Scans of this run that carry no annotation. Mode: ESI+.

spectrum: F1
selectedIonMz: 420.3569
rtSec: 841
mz: [116.9655, 120.0511, 124.1119, 183.1962, 189.0755, 199.0208, 215.0749, 225.8945, 233.9478, 249.0813, 252.8961, 291.8605, 329.2946, 331.1331, 358.2194, 363.8462, 371.8099, 378.1725, 395.9137, 403.3301, 418.2543, 420.3592]
rel_int: [152, 143, 134, 124, 141, 154, 134, 139, 134, 199, 147, 126, 124, 128, 130, 128, 126, 135, 124, 230, 149, 999]

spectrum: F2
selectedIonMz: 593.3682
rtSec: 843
mz: [98.0118, 147.1167, 161.0616, 186.0809, 253.8612, 281.7620, 335.1713, 342.8938, 343.9448, 348.4038, 388.3760, 413.0713, 424.1725, 425.1800, 426.1834, 426.4901, 427.1784, 435.1832, 492.3852, 584.3353, 591.3677, 593.3760]
rel_int: [43, 59, 46, 46, 45, 45, 53, 53, 48, 43, 44, 48, 85, 999, 194, 50, 183, 49, 44, 45, 44, 72]

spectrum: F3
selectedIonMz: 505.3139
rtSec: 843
mz: [133.0843, 147.1118, 149.0736, 207.2161, 209.9404, 213.0422, 229.1628, 231.9539, 246.8634, 256.9012, 287.1419, 306.9066, 325.3855, 336.1226, 337.1289, 337.1919, 338.1308, 339.1290, 376.9561, 377.8945, 422.1984, 503.3044]
rel_int: [40, 35, 42, 37, 33, 35, 34, 33, 34, 34, 58, 67, 34, 36, 999, 39, 238, 135, 39, 34, 37, 45]

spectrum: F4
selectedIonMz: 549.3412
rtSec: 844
mz: [125.0216, 131.9745, 141.0541, 150.1336, 170.0937, 196.8424, 213.0422, 241.0392, 261.9147, 265.0521, 323.1948, 340.6522, 363.1490, 377.9911, 380.1497, 381.1546, 382.1579, 383.1578, 426.1002, 432.7980, 451.2562, 549.3446]
rel_int: [36, 32, 38, 32, 40, 37, 34, 32, 34, 53, 32, 36, 36, 54, 89, 999, 211, 125, 34, 35, 37, 36]

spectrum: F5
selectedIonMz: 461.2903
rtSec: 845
mz: [145.0026, 146.0794, 191.0294, 195.1143, 229.0454, 243.1144, 266.8684, 292.0928, 292.7899, 293.1028, 294.1047, 295.1008, 326.0240, 336.3879, 355.1855, 372.9186, 381.7529, 393.0989, 406.9815, 418.8604, 459.3256, 461.2942]
rel_int: [40, 45, 38, 40, 37, 68, 36, 58, 40, 999, 144, 108, 43, 41, 37, 40, 37, 40, 49, 39, 49, 42]

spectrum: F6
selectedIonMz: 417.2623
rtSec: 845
mz: [94.8652, 95.0977, 98.1102, 152.9449, 156.9087, 173.1441, 174.9378, 185.0277, 219.1756, 227.9517, 238.8745, 248.0714, 249.0769, 250.0767, 251.0751, 274.0874, 295.1912, 319.7805, 329.2117, 340.7293, 344.8659, 406.8652]
rel_int: [71, 68, 79, 67, 70, 80, 64, 66, 66, 69, 64, 107, 999, 177, 99, 70, 68, 71, 65, 70, 76, 64]

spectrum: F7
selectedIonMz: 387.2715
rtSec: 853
mz: [115.9595, 142.0593, 143.9609, 145.0170, 169.0465, 184.8954, 188.0220, 190.9113, 197.8784, 200.9098, 212.9523, 249.9084, 250.9055, 258.9091, 274.9338, 303.0361, 321.8205, 322.1736, 323.1984, 324.8551, 384.1958, 387.2706]
rel_int: [35, 36, 31, 31, 30, 50, 36, 37, 29, 32, 32, 32, 30, 39, 29, 34, 30, 37, 34, 34, 29, 999]

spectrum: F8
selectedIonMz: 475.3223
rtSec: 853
mz: [100.9580, 149.0227, 149.1586, 158.9621, 177.0818, 177.1252, 186.1895, 192.0050, 194.0358, 199.0057, 230.0423, 253.0606, 267.1098, 278.8434, 285.1233, 352.1688, 370.1638, 375.7992, 415.3084, 468.5453, 472.2702, 475.3206]
rel_int: [91, 101, 86, 81, 81, 118, 89, 77, 81, 101, 76, 99, 95, 77, 77, 90, 76, 82, 87, 76, 90, 999]

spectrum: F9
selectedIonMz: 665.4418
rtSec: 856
mz: [144.9786, 149.1342, 154.0854, 175.1323, 216.1110, 223.1157, 224.1234, 259.8245, 346.1034, 372.0015, 382.7709, 435.9794, 441.1537, 470.0176, 527.2437, 545.6307, 579.6930, 622.0258, 623.0281, 633.9080, 663.3610, 665.4402]
rel_int: [85, 99, 97, 78, 81, 82, 71, 77, 83, 76, 83, 73, 71, 69, 69, 75, 81, 544, 118, 87, 70, 999]

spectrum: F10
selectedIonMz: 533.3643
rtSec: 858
mz: [105.0673, 125.0015, 164.9835, 203.1473, 213.1553, 227.1031, 258.9538, 268.8701, 272.1590, 273.1240, 282.9944, 288.8731, 314.9151, 348.1886, 359.7523, 360.3211, 362.7248, 365.1175, 381.1425, 489.8785, 531.8180, 533.3637]
rel_int: [46, 47, 44, 53, 49, 50, 55, 47, 45, 47, 52, 44, 53, 47, 43, 51, 45, 44, 46, 44, 46, 999]

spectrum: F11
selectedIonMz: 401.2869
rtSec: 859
mz: [115.9620, 116.9686, 117.9594, 119.9558, 121.9717, 126.9653, 130.8738, 164.0139, 185.9481, 204.9756, 229.9236, 243.9404, 247.9315, 254.9272, 283.2597, 285.9500, 311.9415, 331.9529, 375.9612, 393.9715, 397.9567, 401.2856]
rel_int: [260, 47, 145, 66, 45, 77, 38, 39, 74, 53, 41, 48, 67, 47, 50, 74, 60, 57, 50, 73, 47, 999]

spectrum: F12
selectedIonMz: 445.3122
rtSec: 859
mz: [112.9631, 133.9272, 149.0857, 159.0548, 178.0618, 181.8503, 184.0610, 205.0700, 206.9587, 209.1578, 277.0791, 293.1048, 300.0193, 317.7646, 335.9032, 344.6924, 366.6880, 396.7092, 419.7640, 438.8440, 443.2439, 445.3102]
rel_int: [91, 75, 78, 87, 86, 82, 82, 86, 85, 78, 102, 95, 83, 87, 93, 82, 89, 82, 85, 77, 122, 999]

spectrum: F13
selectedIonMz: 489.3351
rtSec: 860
mz: [127.0411, 132.1001, 140.1373, 191.0349, 216.0001, 230.0694, 281.0584, 285.1219, 297.0623, 311.1311, 321.1486, 335.3096, 357.1549, 360.7741, 378.2694, 401.1638, 404.9331, 406.0316, 429.0966, 468.9455, 481.7864, 489.3365]
rel_int: [105, 108, 112, 118, 127, 108, 113, 108, 130, 105, 182, 106, 127, 106, 117, 113, 122, 124, 115, 110, 105, 999]

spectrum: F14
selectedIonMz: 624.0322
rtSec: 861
mz: [331.9521, 393.9693, 413.9748, 415.9720, 455.9854, 475.9924, 477.9883, 540.0046, 558.0138, 622.0289, 624.0312]
rel_int: [23, 36, 23, 23, 35, 37, 68, 133, 39, 999, 26]

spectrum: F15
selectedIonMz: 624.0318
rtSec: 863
mz: [393.9699, 455.9857, 475.9939, 477.9879, 540.0054, 558.0158, 622.0288, 624.0326]
rel_int: [33, 27, 38, 43, 120, 44, 999, 22]

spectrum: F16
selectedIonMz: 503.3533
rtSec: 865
mz: [97.0989, 160.9783, 163.1241, 169.9471, 187.0611, 205.9875, 219.0637, 240.0557, 257.9377, 268.7952, 337.0845, 337.1303, 339.2155, 343.8072, 377.9447, 388.1762, 391.3116, 403.2047, 427.3484, 442.1690, 486.1286, 503.3529]
rel_int: [60, 69, 72, 54, 55, 63, 57, 70, 57, 54, 58, 189, 55, 79, 71, 63, 61, 54, 70, 58, 78, 999]

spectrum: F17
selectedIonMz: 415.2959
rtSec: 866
mz: [126.9698, 133.0160, 170.9958, 171.8390, 173.9902, 179.9795, 185.1062, 215.9007, 228.0536, 249.0736, 259.1326, 301.1352, 314.7873, 330.7272, 331.2118, 360.3123, 360.7464, 362.7614, 373.2243, 379.2312, 395.7462, 415.2965]
rel_int: [46, 47, 42, 42, 42, 49, 40, 42, 49, 116, 40, 40, 41, 44, 41, 42, 40, 42, 42, 40, 40, 999]

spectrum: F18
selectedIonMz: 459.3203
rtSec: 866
mz: [93.0719, 129.0208, 173.9639, 174.9938, 182.8952, 183.0404, 185.1170, 195.9872, 210.9843, 224.8291, 225.9930, 285.0709, 291.0625, 292.1826, 293.1005, 323.0902, 339.8261, 354.1940, 370.1280, 377.7230, 457.3082, 459.3226]
rel_int: [104, 86, 80, 82, 81, 76, 176, 96, 86, 79, 77, 84, 82, 84, 186, 87, 77, 81, 84, 93, 84, 999]

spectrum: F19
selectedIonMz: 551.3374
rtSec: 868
mz: [123.0544, 149.1290, 160.9813, 223.8999, 231.0286, 252.1025, 274.0666, 294.3058, 297.1292, 301.1271, 323.0248, 326.8335, 328.9680, 335.1436, 338.2072, 381.1410, 413.2978, 483.5063, 508.2116, 519.8293, 548.3840, 551.3394]
rel_int: [82, 101, 72, 74, 78, 70, 95, 75, 77, 110, 80, 78, 75, 72, 81, 157, 74, 75, 84, 72, 94, 999]

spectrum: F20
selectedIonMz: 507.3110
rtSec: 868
mz: [91.0509, 125.0735, 130.9952, 151.9934, 175.9675, 189.0046, 198.9955, 220.0539, 232.0479, 238.9976, 252.8700, 257.0309, 273.8855, 287.0064, 309.1202, 324.0867, 327.0707, 337.1197, 340.1217, 341.2921, 341.9939, 507.3165]
rel_int: [84, 95, 78, 82, 78, 86, 91, 91, 80, 159, 99, 77, 84, 91, 78, 97, 83, 115, 97, 84, 107, 999]

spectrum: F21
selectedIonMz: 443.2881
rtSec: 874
mz: [151.0158, 169.0403, 183.0714, 198.9717, 201.0238, 206.9600, 222.0245, 244.9412, 267.1214, 268.1902, 268.9850, 277.0668, 277.1031, 294.9425, 316.1407, 332.0890, 334.8404, 343.0153, 357.2021, 412.7797, 425.2585, 443.2856]
rel_int: [99, 112, 102, 112, 109, 119, 109, 104, 100, 100, 104, 181, 252, 131, 121, 100, 109, 140, 107, 111, 104, 999]

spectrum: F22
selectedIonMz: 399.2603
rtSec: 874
mz: [115.9622, 117.9561, 118.9611, 126.9645, 131.9557, 131.9792, 150.1353, 159.0163, 172.9574, 233.0734, 247.2924, 305.9327, 310.8033, 311.9408, 317.0001, 318.8004, 331.9427, 333.9378, 355.9514, 373.9568, 393.9633, 399.2631]
rel_int: [274, 219, 106, 86, 87, 78, 75, 100, 93, 133, 75, 88, 83, 77, 78, 73, 89, 93, 127, 77, 123, 999]

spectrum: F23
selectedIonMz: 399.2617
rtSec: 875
mz: [103.9534, 115.9601, 116.9685, 117.9559, 118.9634, 126.9652, 160.9848, 171.0045, 176.9774, 189.1574, 203.0096, 231.8131, 246.9234, 248.9815, 269.9573, 283.2523, 287.9450, 335.8118, 338.9736, 353.9516, 375.9515, 399.2619]
rel_int: [269, 896, 245, 572, 330, 288, 236, 227, 263, 230, 342, 248, 245, 224, 233, 272, 266, 284, 221, 242, 318, 999]

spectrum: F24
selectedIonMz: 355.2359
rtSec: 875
mz: [115.9622, 121.0961, 121.8761, 131.9829, 153.1212, 188.1159, 189.1068, 202.0224, 210.1546, 211.1904, 220.0838, 227.8955, 231.1230, 268.1247, 280.9087, 282.2696, 285.7837, 301.8677, 309.1749, 310.3076, 353.1873, 355.2343]
rel_int: [109, 127, 106, 99, 113, 115, 117, 102, 106, 127, 104, 127, 101, 111, 109, 111, 101, 118, 120, 108, 136, 999]

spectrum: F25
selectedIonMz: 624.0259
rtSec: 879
mz: [331.9497, 393.9670, 455.9831, 475.9896, 477.9857, 540.0005, 558.0103, 622.0232, 624.0272]
rel_int: [20, 31, 28, 21, 45, 106, 41, 999, 25]

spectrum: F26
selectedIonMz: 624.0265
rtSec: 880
mz: [331.9483, 393.9668, 413.9726, 415.9680, 455.9829, 475.9879, 477.9842, 540.0005, 541.0018, 558.0085, 622.0233, 624.0248]
rel_int: [27, 36, 32, 26, 29, 34, 50, 132, 25, 51, 999, 38]

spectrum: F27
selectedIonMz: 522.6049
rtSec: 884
mz: [105.1100, 126.1442, 137.1311, 158.9774, 184.0777, 211.0444, 233.1591, 270.3109, 289.2264, 298.3427, 301.9939, 331.1753, 343.0177, 386.2079, 407.1892, 428.8448, 447.1313, 508.4394, 515.4259, 519.3547, 520.5108, 522.6064]
rel_int: [33, 36, 36, 31, 30, 31, 30, 51, 40, 42, 32, 31, 36, 36, 44, 30, 34, 35, 33, 68, 37, 999]

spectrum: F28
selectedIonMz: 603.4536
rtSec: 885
mz: [109.1050, 139.0807, 184.1211, 190.9039, 291.1059, 301.1440, 321.2372, 327.0287, 363.8797, 410.8842, 427.1017, 432.2233, 435.6684, 438.2321, 441.1331, 449.1895, 491.6625, 559.0300, 565.1234, 601.3913, 601.4913, 603.4544]
rel_int: [99, 102, 137, 105, 94, 97, 128, 117, 102, 101, 94, 94, 96, 101, 101, 105, 99, 101, 107, 150, 139, 999]

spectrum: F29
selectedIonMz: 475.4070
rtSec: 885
mz: [119.0005, 121.0164, 121.1033, 122.0168, 137.0099, 149.0275, 153.0058, 155.0188, 171.0156, 174.1401, 205.1107, 227.1015, 239.1177, 321.1422, 373.3116, 391.3076, 392.3137, 457.3889, 472.3734, 473.3168, 473.3453, 475.4130]
rel_int: [207, 999, 128, 133, 453, 450, 497, 344, 135, 142, 272, 135, 272, 263, 146, 288, 137, 174, 249, 142, 246, 162]

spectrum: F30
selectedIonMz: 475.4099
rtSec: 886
mz: [118.9990, 121.0157, 137.0116, 139.0104, 149.0260, 153.0082, 154.0090, 155.0250, 171.0169, 205.1130, 206.1083, 222.1052, 223.1208, 225.1211, 239.1158, 373.3007, 391.3162, 457.4033, 472.3781, 473.3228, 473.3706, 475.4162]
rel_int: [196, 999, 986, 169, 350, 551, 170, 286, 380, 205, 177, 137, 251, 139, 191, 150, 153, 185, 133, 178, 145, 335]

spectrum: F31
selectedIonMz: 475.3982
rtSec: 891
mz: [118.9982, 121.0137, 122.0144, 123.0096, 137.0082, 138.0075, 139.0049, 149.0263, 153.0036, 154.0033, 154.9986, 155.0189, 171.0137, 172.0171, 205.1081, 221.1014, 223.1165, 239.1114, 391.3055, 457.3825, 473.3126, 475.3972]
rel_int: [160, 998, 95, 94, 999, 254, 118, 127, 606, 135, 114, 237, 471, 116, 343, 127, 383, 260, 307, 120, 111, 129]

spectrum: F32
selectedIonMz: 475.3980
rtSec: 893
mz: [104.9824, 118.9991, 121.0137, 122.0139, 137.0076, 138.0084, 139.0050, 153.0029, 154.0041, 155.0191, 171.0128, 172.0136, 173.0104, 205.1061, 207.1064, 221.0992, 223.1175, 239.1131, 391.3061, 457.3851, 473.3105, 475.3978]
rel_int: [64, 103, 999, 156, 724, 181, 105, 610, 108, 213, 436, 83, 66, 146, 65, 61, 203, 134, 230, 115, 92, 208]

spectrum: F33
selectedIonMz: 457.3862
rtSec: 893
mz: [116.9912, 121.0139, 137.0077, 138.0100, 153.0039, 154.9799, 155.0166, 164.0698, 171.0145, 172.0182, 173.0107, 179.1429, 184.9843, 205.1100, 223.1184, 237.1203, 247.0882, 268.2772, 291.3004, 293.0967, 296.1481, 455.3274]
rel_int: [199, 724, 999, 222, 444, 199, 614, 225, 599, 193, 222, 248, 216, 538, 292, 199, 213, 242, 199, 283, 213, 254]

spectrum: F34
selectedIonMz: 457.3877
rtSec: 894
mz: [116.0515, 121.0139, 137.0077, 153.0025, 155.0172, 171.0142, 187.0095, 205.1103, 239.1164, 274.0776, 293.1039, 295.1060, 301.2154, 310.2076, 317.2087, 347.1748, 373.1836, 388.8895, 408.2297, 413.2587, 414.7132, 455.3320]
rel_int: [116, 638, 999, 289, 184, 298, 117, 184, 163, 128, 119, 135, 121, 117, 181, 123, 128, 126, 116, 152, 132, 202]

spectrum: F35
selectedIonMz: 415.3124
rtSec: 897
mz: [118.0932, 121.1061, 146.0612, 164.0381, 172.1166, 202.1024, 207.1266, 233.0835, 235.9124, 249.0828, 253.9464, 277.1124, 301.1477, 317.3046, 325.2856, 341.3136, 371.3169, 397.3682, 400.9924, 413.2290, 413.2881, 415.3105]
rel_int: [97, 98, 94, 90, 154, 112, 87, 105, 94, 349, 90, 130, 87, 112, 88, 102, 91, 88, 137, 97, 98, 999]

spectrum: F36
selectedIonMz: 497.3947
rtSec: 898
mz: [121.0163, 121.0914, 122.0156, 137.0123, 153.0080, 171.0197, 205.1138, 223.1248, 224.1245, 239.1199, 240.1242, 285.9832, 391.3170, 392.3195, 457.3964, 471.1957, 476.4099, 477.3948, 495.0538, 495.3344, 495.5762, 497.3947]
rel_int: [999, 132, 248, 815, 611, 570, 170, 150, 236, 375, 198, 141, 645, 159, 166, 161, 157, 147, 172, 132, 147, 611]

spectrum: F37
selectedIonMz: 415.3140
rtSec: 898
mz: [116.0542, 118.0614, 121.1089, 132.1085, 135.0838, 162.9689, 168.9919, 181.0929, 210.1913, 226.0355, 243.8968, 248.9988, 249.0822, 263.1654, 297.1907, 334.2100, 343.2424, 356.1928, 377.3010, 413.2791, 413.3303, 415.3118]
rel_int: [178, 76, 91, 80, 78, 101, 80, 75, 75, 77, 78, 81, 204, 76, 81, 98, 75, 91, 104, 124, 85, 999]

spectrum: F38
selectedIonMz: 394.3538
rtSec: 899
mz: [134.0988, 135.1000, 156.9591, 156.9849, 170.9969, 172.9907, 174.9926, 178.9737, 179.0189, 184.0727, 184.9935, 189.0128, 227.9053, 251.1751, 277.0098, 281.2107, 303.2366, 322.2602, 323.2658, 331.1853, 346.2992, 394.3531]
rel_int: [146, 14, 11, 16, 28, 16, 17, 12, 12, 15, 11, 12, 11, 16, 12, 17, 14, 39, 36, 14, 14, 999]

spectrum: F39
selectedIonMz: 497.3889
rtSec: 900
mz: [121.0154, 122.9986, 137.0104, 153.0065, 154.0056, 168.8096, 171.0156, 205.0598, 223.1211, 239.1161, 281.9512, 391.3071, 392.3171, 457.4003, 475.4054, 476.4058, 494.7842, 495.2559, 495.3350, 495.4168, 495.5745, 497.3872]
rel_int: [999, 180, 553, 692, 167, 147, 268, 151, 400, 351, 147, 268, 188, 153, 275, 153, 196, 250, 157, 204, 229, 229]

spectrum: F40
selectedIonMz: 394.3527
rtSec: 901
mz: [121.0201, 134.0983, 135.1032, 140.9976, 152.1499, 164.9994, 167.0485, 170.9934, 174.9966, 189.0078, 189.0297, 251.8680, 282.2242, 306.7971, 313.1664, 322.2574, 323.2636, 324.2713, 325.2872, 327.9816, 368.1766, 394.3523]
rel_int: [27, 184, 59, 15, 16, 20, 16, 21, 27, 27, 29, 15, 15, 16, 22, 51, 43, 26, 15, 15, 17, 999]

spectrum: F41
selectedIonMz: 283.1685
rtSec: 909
mz: [115.9625, 116.9698, 174.8748, 185.8701, 189.8754, 190.8689, 192.8712, 200.8672, 202.8663, 208.8792, 209.8833, 210.8804, 213.8825, 215.8836, 218.8643, 220.8674, 226.8885, 228.8926, 230.8672, 231.8954, 233.8959, 238.8741]
rel_int: [725, 266, 242, 244, 294, 764, 646, 539, 259, 999, 233, 736, 699, 370, 385, 401, 350, 668, 231, 353, 307, 450]

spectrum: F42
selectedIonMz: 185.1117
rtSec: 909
mz: [97.9668, 98.9587, 99.9679, 100.9304, 100.9536, 101.9630, 114.9431, 116.9499, 116.9711, 117.9762, 118.9656, 119.0452, 126.9660, 128.9348, 128.9606, 129.9502, 139.9867, 143.9594, 145.0698, 150.9532, 166.0055, 183.0832]
rel_int: [192, 942, 216, 119, 267, 104, 97, 111, 848, 175, 558, 111, 999, 113, 301, 93, 104, 97, 99, 109, 109, 121]

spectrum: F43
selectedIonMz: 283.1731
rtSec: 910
mz: [115.9653, 134.0937, 156.8680, 172.8588, 189.8727, 190.8720, 191.8752, 192.8744, 200.8690, 202.8701, 208.8828, 210.8851, 213.8915, 215.8871, 218.8683, 226.8916, 228.8631, 228.8958, 231.8995, 233.8991, 236.8762, 238.8789]
rel_int: [258, 179, 266, 186, 201, 999, 237, 394, 370, 244, 792, 478, 264, 508, 610, 525, 192, 201, 188, 237, 401, 178]

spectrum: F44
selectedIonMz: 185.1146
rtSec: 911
mz: [55.9069, 92.9659, 96.9442, 97.9701, 98.0925, 98.9614, 100.9581, 113.9697, 114.9561, 115.9530, 116.9713, 117.9839, 118.9408, 118.9668, 123.9836, 126.9681, 127.9711, 128.9606, 136.9521, 141.9598, 144.9620, 145.9538]
rel_int: [98, 100, 103, 407, 109, 475, 170, 95, 97, 155, 999, 250, 115, 737, 144, 640, 156, 134, 109, 140, 126, 115]

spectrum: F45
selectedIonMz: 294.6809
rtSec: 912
mz: [100.9579, 115.9633, 116.0087, 116.9670, 117.9606, 119.9535, 125.0905, 133.9739, 165.0567, 190.8733, 200.8695, 208.8829, 211.9485, 213.8860, 214.1025, 214.8924, 217.8621, 229.9542, 231.9018, 237.8618, 247.9675, 248.9760]
rel_int: [91, 999, 88, 118, 587, 445, 85, 162, 86, 176, 175, 176, 160, 105, 92, 89, 84, 312, 168, 91, 167, 128]

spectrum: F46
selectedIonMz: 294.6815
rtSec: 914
mz: [113.9621, 115.9638, 116.9696, 117.9599, 119.9559, 125.0927, 157.0208, 189.8768, 191.0130, 201.8662, 208.8828, 211.9470, 213.8918, 225.8947, 226.8876, 229.9572, 231.9004, 231.9516, 233.8982, 237.8744, 247.9668, 249.9569]
rel_int: [143, 999, 84, 961, 131, 87, 84, 109, 84, 87, 197, 192, 153, 109, 83, 326, 143, 105, 152, 90, 108, 118]

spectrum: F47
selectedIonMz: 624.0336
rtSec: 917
mz: [393.9686, 413.9756, 415.9702, 455.9854, 475.9919, 477.9884, 540.0052, 558.0142, 622.0287, 624.0305]
rel_int: [44, 23, 25, 45, 45, 61, 154, 57, 999, 37]

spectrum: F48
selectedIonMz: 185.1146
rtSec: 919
mz: [96.9599, 97.9691, 98.9637, 99.9681, 100.9303, 101.9664, 102.9288, 113.9624, 116.9711, 117.9801, 118.9421, 118.9671, 122.9411, 126.9682, 128.9369, 128.9621, 137.9645, 141.9568, 143.9593, 145.9689, 159.9687, 171.8831]
rel_int: [111, 803, 338, 337, 290, 107, 103, 175, 999, 308, 343, 747, 117, 531, 165, 250, 95, 310, 180, 103, 202, 130]

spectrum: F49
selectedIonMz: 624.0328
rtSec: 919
mz: [393.9698, 413.9760, 415.9707, 455.9856, 475.9926, 477.9889, 540.0041, 558.0162, 622.0286, 624.0303]
rel_int: [35, 22, 20, 25, 27, 53, 136, 43, 999, 26]

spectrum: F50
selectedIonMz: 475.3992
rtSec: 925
mz: [106.9173, 121.0130, 122.0167, 137.0069, 139.0218, 153.0024, 155.0259, 171.0134, 171.0424, 205.1037, 221.1044, 223.1172, 225.1203, 225.9275, 232.9282, 239.1087, 263.9066, 373.2895, 383.7986, 395.9693, 451.8772, 475.3976]
rel_int: [113, 751, 173, 999, 114, 446, 106, 328, 108, 180, 211, 245, 148, 130, 106, 162, 111, 120, 120, 108, 122, 211]

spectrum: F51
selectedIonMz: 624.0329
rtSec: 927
mz: [393.9687, 413.9754, 455.9853, 475.9922, 477.9871, 540.0057, 541.0076, 558.0140, 622.0294, 624.0333]
rel_int: [29, 22, 27, 27, 49, 118, 23, 35, 999, 28]

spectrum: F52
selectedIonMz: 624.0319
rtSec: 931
mz: [331.9547, 393.9692, 455.9863, 475.9924, 477.9882, 540.0054, 558.0154, 622.0286, 624.0339]
rel_int: [22, 40, 30, 34, 50, 128, 36, 999, 22]

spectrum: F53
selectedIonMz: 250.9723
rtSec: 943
mz: [51.0287, 113.9636, 114.9634, 115.9587, 116.9638, 117.9596, 121.0901, 133.9674, 136.0890, 141.9715, 146.8563, 150.9384, 166.1054, 168.9457, 169.9989, 185.9258, 197.1157, 200.8731, 208.9422, 229.8824, 231.7881, 247.0288]
rel_int: [106, 218, 280, 999, 129, 163, 129, 208, 106, 94, 94, 102, 136, 111, 97, 180, 112, 107, 109, 124, 101, 107]

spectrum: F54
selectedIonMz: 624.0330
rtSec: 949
mz: [331.9535, 393.9693, 455.9864, 475.9935, 477.9889, 540.0041, 558.0160, 622.0292, 624.0327]
rel_int: [22, 32, 26, 26, 49, 113, 39, 999, 21]

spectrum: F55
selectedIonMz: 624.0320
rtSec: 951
mz: [393.9695, 413.9754, 415.9712, 455.9858, 475.9915, 477.9878, 540.0045, 558.0160, 622.0293, 624.0314]
rel_int: [31, 24, 27, 30, 24, 48, 125, 40, 999, 22]

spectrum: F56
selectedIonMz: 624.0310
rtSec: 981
mz: [393.9691, 475.9919, 477.9867, 540.0046, 558.0148, 622.0292, 624.0308]
rel_int: [27, 28, 47, 115, 37, 999, 22]

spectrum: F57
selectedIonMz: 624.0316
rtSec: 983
mz: [393.9687, 455.9857, 475.9915, 477.9877, 540.0038, 558.0134, 622.0286, 624.0308]
rel_int: [29, 22, 27, 44, 106, 39, 999, 23]

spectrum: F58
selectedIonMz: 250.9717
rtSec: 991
mz: [99.9894, 100.9338, 114.9613, 115.9589, 116.9614, 117.9623, 124.9280, 133.9722, 152.9441, 156.9134, 161.8746, 166.9362, 167.9129, 170.9537, 177.9077, 180.9083, 189.0753, 191.0016, 211.8974, 211.9825, 221.9159, 226.9501]
rel_int: [132, 74, 89, 999, 163, 132, 85, 207, 146, 91, 80, 91, 130, 77, 76, 86, 81, 76, 81, 77, 87, 76]

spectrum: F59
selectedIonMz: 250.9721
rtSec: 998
mz: [113.9633, 114.9426, 114.9625, 115.9585, 116.9607, 127.0767, 131.9743, 132.9772, 133.9681, 142.8942, 150.9626, 152.9425, 158.9092, 159.0069, 168.9946, 176.9255, 180.9215, 184.9328, 198.0235, 208.9046, 229.9243, 232.1268]
rel_int: [109, 48, 55, 999, 130, 44, 44, 45, 217, 43, 45, 47, 43, 43, 48, 51, 50, 44, 50, 50, 45, 44]

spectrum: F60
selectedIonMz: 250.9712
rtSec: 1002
mz: [95.9641, 111.9742, 113.9305, 113.9631, 114.9618, 115.0513, 115.9595, 116.9577, 117.9595, 133.9692, 134.9721, 137.0017, 143.0392, 146.9176, 149.9105, 151.9877, 158.9794, 177.9184, 186.9330, 195.8811, 206.8783, 208.1239]
rel_int: [97, 97, 103, 284, 183, 119, 999, 259, 199, 807, 111, 95, 84, 97, 95, 111, 87, 111, 154, 130, 102, 95]

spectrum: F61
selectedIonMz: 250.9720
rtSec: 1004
mz: [56.9760, 113.9621, 114.9607, 115.9590, 116.9606, 130.9737, 133.9694, 150.9358, 152.8687, 152.9449, 167.9171, 172.8641, 190.9467, 194.9391, 201.8685, 204.0803, 205.9259, 208.8787, 212.9490, 217.8853, 232.8937, 238.9571]
rel_int: [69, 121, 93, 999, 161, 71, 347, 57, 69, 65, 63, 61, 70, 71, 65, 61, 60, 65, 58, 63, 64, 67]

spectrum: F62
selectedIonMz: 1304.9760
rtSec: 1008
mz: [87.9748, 297.2674, 306.8886, 359.1782, 455.9716, 473.8214, 508.1222, 509.7096, 622.0156, 681.9528, 683.9490, 685.9435, 701.9589, 702.1797, 702.9592, 703.9571, 704.9706, 711.9526, 712.9510, 713.9514, 719.9733, 1304.9746]
rel_int: [48, 50, 41, 48, 41, 50, 48, 52, 84, 83, 169, 91, 999, 47, 255, 349, 55, 105, 53, 77, 42, 157]

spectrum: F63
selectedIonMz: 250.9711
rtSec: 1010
mz: [112.8995, 113.9621, 114.9628, 115.9590, 117.9606, 132.9748, 133.9701, 134.9749, 146.9911, 160.0690, 161.9505, 170.9174, 171.8959, 176.9812, 178.9167, 178.9353, 184.9586, 190.9385, 193.9109, 221.0006, 224.9244, 227.9560]
rel_int: [63, 105, 100, 999, 85, 101, 433, 72, 71, 61, 70, 71, 70, 69, 66, 69, 61, 71, 71, 89, 67, 69]

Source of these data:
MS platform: maXis
Study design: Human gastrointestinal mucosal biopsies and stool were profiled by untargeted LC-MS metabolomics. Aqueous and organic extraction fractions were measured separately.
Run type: blank
Method: aqueous extract, maXis
Study: Human dataset
Tags: Human, Gastrointestinal tract
